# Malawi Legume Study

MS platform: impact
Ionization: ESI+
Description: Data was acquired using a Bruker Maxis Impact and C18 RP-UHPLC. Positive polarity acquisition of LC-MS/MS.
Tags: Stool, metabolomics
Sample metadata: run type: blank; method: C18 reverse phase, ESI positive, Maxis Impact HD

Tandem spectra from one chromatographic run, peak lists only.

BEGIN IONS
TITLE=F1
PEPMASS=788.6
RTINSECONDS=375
123.0 10
184.1 100
186.1 12
253.0 8
352.2 8
514.9 8
670.6 13
712.9 9
738.9 9
788.6 12
END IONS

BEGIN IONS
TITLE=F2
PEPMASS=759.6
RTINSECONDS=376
125.0 6
128.4 4
151.1 5
184.1 100
185.1 11
297.0 4
316.0 4
367.1 5
717.0 4
759.6 29
END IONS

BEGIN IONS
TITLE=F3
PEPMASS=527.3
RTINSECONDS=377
88.0 17
106.1 41
173.0 14
260.1 11
341.3 100
342.3 22
421.3 32
508.3 13
509.3 8
527.3 13
END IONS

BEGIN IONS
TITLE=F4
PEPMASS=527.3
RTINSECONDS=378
88.0 9
106.1 19
155.0 14
260.1 6
341.3 100
342.3 29
354.3 15
421.3 22
508.3 14
527.3 7
END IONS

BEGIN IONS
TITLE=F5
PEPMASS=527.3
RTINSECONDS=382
88.0 14
106.1 28
155.0 6
173.0 6
267.3 7
341.3 100
342.3 20
354.3 14
421.3 22
508.3 6
END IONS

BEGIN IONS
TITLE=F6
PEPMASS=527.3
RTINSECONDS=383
88.0 25
106.1 23
155.0 10
260.1 11
341.3 100
342.3 36
354.3 14
421.3 17
422.3 10
508.3 15
END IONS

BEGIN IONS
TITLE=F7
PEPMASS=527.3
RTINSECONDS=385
88.0 25
106.1 23
242.0 7
341.3 100
342.3 24
354.3 6
354.3 6
421.3 21
422.3 5
508.3 11
END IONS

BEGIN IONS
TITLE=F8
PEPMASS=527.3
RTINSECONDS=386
88.0 22
106.1 17
155.0 9
173.0 11
341.3 100
342.3 26
343.3 6
354.3 18
421.3 11
508.3 13
END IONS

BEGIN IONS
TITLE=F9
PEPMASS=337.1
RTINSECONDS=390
109.0 8
266.0 8
279.2 8
287.7 9
292.5 9
305.1 10
314.1 10
329.5 8
331.2 11
337.1 100
END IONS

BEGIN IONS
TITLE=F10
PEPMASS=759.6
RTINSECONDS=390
125.0 5
172.7 3
184.1 100
185.1 10
339.3 3
403.6 4
440.2 4
475.2 3
698.9 3
759.6 24
END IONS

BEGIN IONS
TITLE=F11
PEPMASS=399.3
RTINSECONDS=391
188.1 12
240.9 9
245.9 11
309.3 8
331.2 10
339.1 8
368.4 8
380.3 10
399.3 100
399.3 11
END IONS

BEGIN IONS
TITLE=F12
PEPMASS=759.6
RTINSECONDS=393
125.0 5
184.1 100
185.1 7
211.9 2
227.0 2
366.2 2
377.9 3
495.1 2
693.0 2
759.6 33
END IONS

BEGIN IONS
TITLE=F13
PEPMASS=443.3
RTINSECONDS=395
155.0 7
234.0 5
293.2 6
399.6 5
399.8 5
416.1 5
419.8 5
433.8 5
443.3 7
443.3 100
END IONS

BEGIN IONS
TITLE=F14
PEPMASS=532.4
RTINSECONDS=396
83.1 31
142.9 28
347.2 46
378.4 33
428.3 40
448.1 30
490.0 28
507.0 35
521.6 33
532.4 100
END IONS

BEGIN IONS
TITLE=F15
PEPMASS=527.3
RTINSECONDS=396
88.0 11
106.1 20
173.0 9
260.1 6
341.3 100
342.3 27
354.3 8
421.3 16
509.3 5
525.4 7
END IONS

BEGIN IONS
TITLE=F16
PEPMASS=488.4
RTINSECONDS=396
129.0 83
262.9 63
275.2 61
295.0 63
308.1 59
313.3 100
314.3 96
337.2 63
413.9 67
488.4 65
END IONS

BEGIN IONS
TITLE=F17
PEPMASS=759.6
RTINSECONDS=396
125.0 2
173.1 2
184.1 100
185.1 11
264.3 3
266.5 3
304.1 2
309.3 2
742.0 4
759.6 29
END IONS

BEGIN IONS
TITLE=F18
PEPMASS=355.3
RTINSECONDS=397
77.0 7
88.0 6
113.0 8
184.1 9
196.0 6
206.1 7
331.3 14
333.1 7
353.3 7
355.3 100
END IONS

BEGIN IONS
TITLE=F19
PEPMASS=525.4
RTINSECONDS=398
88.0 18
106.1 16
155.0 16
341.3 100
342.3 13
343.3 8
354.3 9
421.3 37
508.3 10
525.4 20
END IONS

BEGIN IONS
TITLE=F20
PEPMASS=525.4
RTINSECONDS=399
88.0 11
106.1 16
155.0 16
267.3 5
341.3 100
342.3 21
354.3 6
421.3 13
508.3 8
525.3 9
END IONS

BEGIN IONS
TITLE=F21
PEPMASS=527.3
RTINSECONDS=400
88.0 22
106.1 30
155.0 15
173.0 11
341.3 100
342.3 29
421.3 28
422.3 10
508.3 26
525.3 11
END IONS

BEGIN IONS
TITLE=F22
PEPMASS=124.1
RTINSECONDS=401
83.1 5
114.0 8
124.0 13
124.1 9
124.1 100
END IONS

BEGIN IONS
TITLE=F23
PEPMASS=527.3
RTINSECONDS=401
88.0 17
106.1 32
155.0 9
173.0 10
260.1 9
341.3 100
342.3 22
354.3 9
421.3 24
508.3 9
END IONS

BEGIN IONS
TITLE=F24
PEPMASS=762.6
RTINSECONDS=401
85.0 3
125.0 3
184.1 100
185.1 4
540.2 2
678.5 2
721.2 2
759.6 27
760.6 16
762.6 12
END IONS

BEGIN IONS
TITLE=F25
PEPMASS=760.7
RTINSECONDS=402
125.0 8
184.0 2
184.1 100
185.1 4
274.1 2
603.4 2
719.0 2
758.6 3
760.6 6
760.6 12
END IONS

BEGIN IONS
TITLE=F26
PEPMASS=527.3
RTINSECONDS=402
88.0 18
106.1 17
155.0 11
173.0 18
341.3 100
342.3 52
354.3 8
421.3 22
508.3 23
525.4 10
END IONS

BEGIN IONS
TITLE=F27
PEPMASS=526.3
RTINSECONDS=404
88.0 23
106.1 14
173.0 10
341.3 100
342.3 38
355.3 7
421.3 12
422.3 7
508.3 19
526.3 23
END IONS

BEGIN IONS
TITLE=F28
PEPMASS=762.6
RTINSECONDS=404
86.1 5
125.0 6
168.1 4
184.0 3
184.1 100
185.1 7
255.1 3
759.6 18
760.6 17
762.6 7
END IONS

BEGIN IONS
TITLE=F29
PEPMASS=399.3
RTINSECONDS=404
163.0 9
250.2 7
279.9 8
351.2 8
357.9 9
368.5 9
378.0 13
389.5 8
399.3 100
399.4 12
END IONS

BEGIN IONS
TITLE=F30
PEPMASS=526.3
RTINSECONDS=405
88.0 13
106.1 19
155.0 9
341.3 100
342.3 20
354.3 14
421.3 24
422.3 7
508.3 18
526.3 33
END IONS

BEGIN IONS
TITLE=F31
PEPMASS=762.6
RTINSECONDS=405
104.1 2
125.0 4
184.1 100
185.1 5
728.4 2
759.6 12
760.5 2
760.6 12
760.7 2
762.6 6
END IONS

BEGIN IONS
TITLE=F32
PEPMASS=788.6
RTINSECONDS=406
125.0 9
184.1 100
185.1 19
238.0 4
370.4 5
524.5 5
533.3 4
786.6 9
786.7 8
788.6 40
END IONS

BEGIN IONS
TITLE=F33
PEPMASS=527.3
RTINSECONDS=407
88.0 15
106.1 16
155.0 8
173.0 8
260.1 6
341.2 6
341.3 100
342.3 21
421.3 11
508.3 10
END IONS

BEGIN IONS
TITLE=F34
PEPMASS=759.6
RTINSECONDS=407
103.2 2
125.0 4
125.0 1
131.9 2
184.1 100
185.1 4
339.3 2
552.2 2
759.6 22
759.7 2
END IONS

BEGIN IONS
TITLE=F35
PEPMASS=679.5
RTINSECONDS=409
250.0 13
266.3 21
502.7 14
536.5 14
538.5 16
538.5 100
539.5 37
583.5 14
679.5 31
679.5 22
END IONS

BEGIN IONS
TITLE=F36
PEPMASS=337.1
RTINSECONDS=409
195.1 5
213.1 5
239.0 4
261.0 5
277.2 4
297.9 5
317.1 4
335.3 5
337.1 100
337.2 4
END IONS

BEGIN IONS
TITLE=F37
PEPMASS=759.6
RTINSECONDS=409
125.0 2
130.8 2
184.0 2
184.0 2
184.1 100
185.1 2
275.1 2
413.0 1
759.6 2
759.6 17
END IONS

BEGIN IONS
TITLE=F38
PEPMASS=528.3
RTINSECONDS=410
88.0 15
106.1 14
155.0 8
267.3 8
341.3 100
342.3 22
354.3 11
421.3 20
508.3 12
526.3 10
END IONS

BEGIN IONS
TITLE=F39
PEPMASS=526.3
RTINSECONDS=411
88.0 17
106.1 16
260.1 9
341.3 100
342.3 21
343.3 8
421.3 27
508.3 13
509.3 8
526.3 18
END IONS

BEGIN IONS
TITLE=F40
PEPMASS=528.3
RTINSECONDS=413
88.0 25
106.1 9
155.0 10
173.0 11
341.3 100
342.3 24
421.3 15
422.3 9
508.3 14
526.3 10
END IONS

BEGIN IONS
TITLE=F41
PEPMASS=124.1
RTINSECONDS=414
83.0 4
107.1 6
116.0 5
124.0 4
124.1 100
END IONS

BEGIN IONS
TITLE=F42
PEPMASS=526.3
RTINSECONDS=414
88.0 28
106.1 17
173.0 9
267.3 9
341.3 100
342.3 21
354.3 18
421.3 20
509.3 9
526.3 13
END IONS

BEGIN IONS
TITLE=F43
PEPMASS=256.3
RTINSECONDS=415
79.1 7
102.1 9
154.6 10
154.6 8
169.1 7
176.9 8
201.0 10
230.1 7
235.6 9
256.3 100
END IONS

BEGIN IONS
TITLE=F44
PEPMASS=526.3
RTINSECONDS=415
88.0 15
106.1 28
155.0 16
341.3 100
342.3 20
354.3 20
421.3 26
508.3 10
509.3 10
526.3 15
END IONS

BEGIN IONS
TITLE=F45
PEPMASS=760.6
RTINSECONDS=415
86.1 2
125.0 5
138.1 2
184.1 100
184.3 2
185.1 11
514.6 2
564.3 2
760.6 4
760.6 7
END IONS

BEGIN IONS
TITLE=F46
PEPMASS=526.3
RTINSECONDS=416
85.1 5
88.0 18
106.1 11
173.0 5
341.3 100
342.3 23
354.3 11
421.3 21
508.3 7
526.3 19
END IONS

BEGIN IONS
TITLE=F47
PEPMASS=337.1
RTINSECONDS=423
81.0 7
91.0 6
147.1 5
225.1 7
237.0 9
286.9 6
331.2 6
335.2 12
337.1 100
337.2 6
END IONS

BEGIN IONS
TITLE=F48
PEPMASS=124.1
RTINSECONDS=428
114.0 12
116.0 5
124.1 8
124.1 100
END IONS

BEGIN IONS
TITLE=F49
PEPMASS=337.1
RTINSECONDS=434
83.0 7
100.0 10
173.0 6
277.2 8
279.2 8
296.3 8
321.3 5
330.2 9
337.1 6
337.1 100
END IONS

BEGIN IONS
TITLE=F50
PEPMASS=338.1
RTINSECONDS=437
97.1 41
211.0 27
263.2 30
270.3 29
272.9 24
281.2 40
283.9 21
296.1 31
310.9 30
338.1 100
END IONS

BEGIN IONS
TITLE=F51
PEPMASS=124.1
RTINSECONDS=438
124.1 100
END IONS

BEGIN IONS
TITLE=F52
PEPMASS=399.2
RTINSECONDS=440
85.1 9
86.1 9
101.1 9
156.1 8
163.0 10
203.1 8
249.1 8
337.3 9
399.2 100
399.3 31
END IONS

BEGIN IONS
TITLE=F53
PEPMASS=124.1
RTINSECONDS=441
97.1 4
107.1 8
116.0 7
124.0 6
124.1 6
124.1 100
END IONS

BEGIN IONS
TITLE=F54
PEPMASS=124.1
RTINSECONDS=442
83.1 5
124.1 100
END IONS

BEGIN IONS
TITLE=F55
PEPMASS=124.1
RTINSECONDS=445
91.0 7
112.0 5
117.0 6
124.0 7
124.1 7
124.1 100
END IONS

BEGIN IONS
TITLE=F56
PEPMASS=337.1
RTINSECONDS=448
81.0 5
85.1 5
231.1 5
271.2 5
305.7 8
312.2 5
335.2 11
335.3 6
337.1 9
337.1 100
END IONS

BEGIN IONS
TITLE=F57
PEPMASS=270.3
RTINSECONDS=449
85.0 11
185.1 7
188.9 4
200.1 5
212.1 6
230.1 6
234.6 11
270.1 6
270.3 100
END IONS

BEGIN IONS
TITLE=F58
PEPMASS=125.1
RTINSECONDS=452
85.0 16
116.0 21
125.1 100
END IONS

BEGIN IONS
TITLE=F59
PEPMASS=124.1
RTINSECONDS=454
116.0 4
124.0 8
124.1 100
END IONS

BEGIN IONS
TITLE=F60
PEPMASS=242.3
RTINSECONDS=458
85.1 10
95.1 14
126.1 5
184.9 11
189.2 7
195.1 7
208.1 13
242.3 100
END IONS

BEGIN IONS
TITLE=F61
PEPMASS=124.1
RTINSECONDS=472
83.1 2
83.1 2
106.1 3
117.0 2
124.0 2
124.1 100
END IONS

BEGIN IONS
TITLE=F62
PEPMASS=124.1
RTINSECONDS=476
83.1 5
94.0 2
116.0 3
124.1 100
END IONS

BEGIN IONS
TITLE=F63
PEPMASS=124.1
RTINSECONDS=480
97.0 4
111.9 3
117.0 6
124.0 3
124.1 100
END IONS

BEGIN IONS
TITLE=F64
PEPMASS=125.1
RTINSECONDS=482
103.0 17
116.0 29
117.0 25
123.1 18
125.0 17
125.1 100
END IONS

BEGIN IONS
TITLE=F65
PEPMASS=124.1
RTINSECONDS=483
81.1 3
82.1 2
83.1 2
92.9 2
101.3 3
116.0 1
117.0 2
124.0 1
124.0 1
124.1 100
END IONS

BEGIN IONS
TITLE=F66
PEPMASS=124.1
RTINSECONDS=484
100.9 4
110.4 3
124.0 2
124.1 100
END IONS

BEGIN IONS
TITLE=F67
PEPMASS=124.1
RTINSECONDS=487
83.1 6
101.0 2
116.0 2
117.0 2
124.0 5
124.1 100
END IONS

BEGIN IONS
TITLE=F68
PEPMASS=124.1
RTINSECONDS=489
83.1 4
107.1 3
117.0 4
124.0 2
124.1 100
END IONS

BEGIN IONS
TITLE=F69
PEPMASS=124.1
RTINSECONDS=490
82.1 2
83.1 1
116.0 2
117.0 1
123.9 2
124.0 2
124.1 100
END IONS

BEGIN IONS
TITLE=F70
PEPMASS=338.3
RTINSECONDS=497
97.1 16
109.1 14
121.1 8
128.1 8
184.9 7
212.2 9
303.9 7
321.3 17
338.1 38
338.3 100
END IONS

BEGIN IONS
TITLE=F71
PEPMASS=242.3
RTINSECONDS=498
85.1 10
86.7 6
99.1 9
110.1 9
134.0 5
134.4 10
184.9 20
192.9 9
242.2 8
242.3 100
END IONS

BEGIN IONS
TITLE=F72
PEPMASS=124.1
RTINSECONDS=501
83.1 2
116.0 2
117.0 6
124.1 3
124.1 100
END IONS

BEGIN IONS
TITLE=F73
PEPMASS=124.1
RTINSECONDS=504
102.0 2
117.0 1
124.0 3
124.1 100
124.3 2
END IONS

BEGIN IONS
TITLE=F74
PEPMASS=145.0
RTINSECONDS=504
76.9 4
104.0 5
122.0 100
122.6 4
123.0 5
124.0 8
132.0 13
145.0 19
145.1 5
END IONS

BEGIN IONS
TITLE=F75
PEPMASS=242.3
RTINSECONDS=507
85.1 10
117.7 6
118.0 7
157.1 7
184.9 6
187.1 5
226.2 11
242.3 100
242.6 6
END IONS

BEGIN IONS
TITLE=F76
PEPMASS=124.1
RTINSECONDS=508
79.1 1
83.1 1
84.0 1
116.0 2
117.0 3
124.0 3
124.0 2
124.1 100
END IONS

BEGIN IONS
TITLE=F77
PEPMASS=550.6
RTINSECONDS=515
184.9 8
190.9 9
240.9 6
298.4 13
341.3 7
353.8 6
384.7 7
422.7 6
550.5 9
550.6 100
END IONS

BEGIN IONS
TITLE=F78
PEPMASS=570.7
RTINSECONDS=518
300.3 31
336.9 8
350.8 8
401.7 8
402.7 9
568.6 28
570.6 9
570.6 9
570.7 100
571.0 60
END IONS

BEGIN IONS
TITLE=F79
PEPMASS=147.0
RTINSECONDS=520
104.1 5
119.0 5
122.0 7
122.1 5
124.0 100
133.0 4
133.9 8
134.0 29
147.0 29
147.0 7
END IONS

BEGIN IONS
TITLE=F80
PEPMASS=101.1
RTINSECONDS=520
82.1 6
98.0 20
99.0 10
100.9 9
101.1 100
101.4 6
END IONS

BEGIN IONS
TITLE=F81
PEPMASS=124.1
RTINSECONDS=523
83.1 1
104.7 1
116.0 1
123.9 1
124.0 2
124.0 1
124.1 100
END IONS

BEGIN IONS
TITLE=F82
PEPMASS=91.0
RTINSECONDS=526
88.0 100
END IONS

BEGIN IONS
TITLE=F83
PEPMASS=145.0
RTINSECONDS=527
84.6 3
104.0 2
116.0 2
119.0 2
122.0 100
123.0 2
124.0 12
128.1 2
132.0 16
145.0 30
END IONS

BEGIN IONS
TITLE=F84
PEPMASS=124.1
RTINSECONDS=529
83.1 2
124.0 1
124.0 1
124.1 2
124.1 100
END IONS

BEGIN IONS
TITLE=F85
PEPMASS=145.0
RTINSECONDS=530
111.5 3
117.0 3
120.0 2
122.0 100
122.0 2
123.0 3
124.0 12
132.0 12
134.0 4
145.0 28
END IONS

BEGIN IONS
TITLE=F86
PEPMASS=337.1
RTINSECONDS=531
157.0 8
184.9 7
265.2 9
269.1 11
296.5 9
298.3 6
301.0 9
308.9 10
337.0 7
337.1 100
END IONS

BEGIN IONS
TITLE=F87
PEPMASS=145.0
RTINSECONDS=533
119.0 3
122.0 100
123.0 5
124.0 3
132.0 18
134.0 2
145.0 35
END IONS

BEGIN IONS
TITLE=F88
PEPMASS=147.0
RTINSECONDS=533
90.1 4
122.0 3
124.0 100
125.0 3
125.5 2
134.0 22
147.0 20
147.1 6
END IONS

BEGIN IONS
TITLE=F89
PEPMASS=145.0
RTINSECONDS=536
90.5 4
122.0 100
123.0 3
124.0 10
132.0 17
145.0 27
145.2 1
END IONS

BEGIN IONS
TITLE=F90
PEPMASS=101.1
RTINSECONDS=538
83.1 7
98.0 7
101.1 5
101.1 100
END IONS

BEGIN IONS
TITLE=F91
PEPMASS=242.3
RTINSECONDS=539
108.0 6
175.0 9
184.9 15
201.1 5
242.3 100
END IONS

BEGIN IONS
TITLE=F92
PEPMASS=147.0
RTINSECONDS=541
87.0 5
101.0 4
105.8 5
122.0 12
123.0 5
124.0 100
125.0 5
134.0 6
147.0 42
147.1 9
END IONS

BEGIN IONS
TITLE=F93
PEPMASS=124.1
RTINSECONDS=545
107.1 1
116.0 1
124.0 2
124.0 2
124.1 100
END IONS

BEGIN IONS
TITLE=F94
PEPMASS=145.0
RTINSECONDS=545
117.0 2
119.0 1
121.9 2
121.9 1
122.0 100
124.0 1
132.0 16
144.8 1
145.0 26
145.1 1
END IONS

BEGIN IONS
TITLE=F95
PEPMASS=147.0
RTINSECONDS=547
104.0 3
123.0 2
124.0 100
134.0 11
147.0 31
147.1 3
END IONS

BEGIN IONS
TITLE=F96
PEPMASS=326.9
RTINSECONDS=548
91.0 100
107.3 12
159.0 41
190.9 8
238.9 7
265.9 9
279.9 7
279.9 31
281.9 10
327.1 9
END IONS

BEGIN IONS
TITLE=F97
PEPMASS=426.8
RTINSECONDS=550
91.0 100
116.0 8
190.9 13
227.0 8
301.2 8
310.8 11
313.1 8
408.4 10
425.2 7
427.2 7
END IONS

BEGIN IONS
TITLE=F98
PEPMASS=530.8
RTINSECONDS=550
87.0 9
91.0 25
140.0 10
159.0 33
184.9 16
190.9 17
191.9 13
199.1 10
227.0 100
227.0 9
END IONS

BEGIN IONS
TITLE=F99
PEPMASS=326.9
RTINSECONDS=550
91.0 100
159.0 83
160.0 8
184.9 16
188.8 8
190.9 13
212.9 7
263.9 8
279.9 11
280.9 8
END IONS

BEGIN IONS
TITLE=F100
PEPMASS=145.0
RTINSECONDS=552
102.1 1
121.9 1
122.0 100
124.0 6
132.0 12
145.0 2
145.0 27
END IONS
